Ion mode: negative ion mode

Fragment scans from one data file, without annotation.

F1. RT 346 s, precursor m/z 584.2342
53.9752 [256], 59.0139 [494], 78.0851 [247], 96.9599 [1085], 99.9256 [1241], 114.9342 [329], 115.9206 [2128], 116.9284 [10000], 142.1235 [1052], 161.0234 [310], 163.0399 [317], 168.1028 [403], 170.1185 [422], 214.1082 [1990], 216.9515 [262], 216.9728 [894], 344.7309 [298], 541.1811 [462].

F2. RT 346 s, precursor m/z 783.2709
68.8957 [2017], 216.2065 [10000], 246.0618 [1810], 321.1228 [1931], 440.5372 [1740].

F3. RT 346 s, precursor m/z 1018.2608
125.0869 [3994], 216.9053 [10000], 271.8476 [3828], 373.0011 [4121], 428.3653 [3142], 478.3127 [3208].

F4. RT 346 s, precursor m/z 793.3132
420.3773 [8730], 665.6276 [10000], 674.5792 [9946], 682.1831 [9717].

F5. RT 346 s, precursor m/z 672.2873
71.9830 [5850], 122.1145 [6489], 152.0109 [6123], 214.1081 [10000], 279.9814 [5532], 303.8456 [8398], 343.0557 [7563], 575.6855 [7188].

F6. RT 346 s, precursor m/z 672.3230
154.0233 [2031], 216.0230 [10000], 482.7699 [2340], 583.0983 [2347].

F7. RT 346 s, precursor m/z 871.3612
161.0239 [2993], 216.1084 [10000], 216.1337 [3015], 339.1256 [2744].

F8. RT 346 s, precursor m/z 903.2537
154.0951 [2737], 216.9210 [10000], 303.8480 [2871], 399.1966 [3445], 829.0216 [3403].

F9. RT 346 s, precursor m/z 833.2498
112.0764 [8491], 138.9764 [9658], 375.8539 [8789], 393.2489 [8794], 681.9976 [10000].

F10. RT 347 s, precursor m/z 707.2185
115.8370 [5107], 152.1219 [5151], 161.0234 [7783], 207.1022 [10000], 221.0532 [9805], 371.3564 [5732], 395.6565 [5366], 576.3365 [5923], 626.7097 [5249].

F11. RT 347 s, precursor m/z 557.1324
59.0138 [353], 71.0138 [358], 85.0296 [331], 99.9258 [1555], 100.9333 [201], 113.0244 [541], 115.9207 [2817], 116.9285 [10000], 117.9285 [370], 216.0654 [226], 453.1207 [413], 471.1320 [309], 513.1417 [442], 521.1121 [208], 557.1356 [1418].

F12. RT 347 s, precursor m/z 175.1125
85.9313 [427], 98.0350 [401], 132.0216 [967], 144.8972 [643], 147.0443 [728], 159.0812 [457], 160.0160 [1708], 175.1123 [10000].
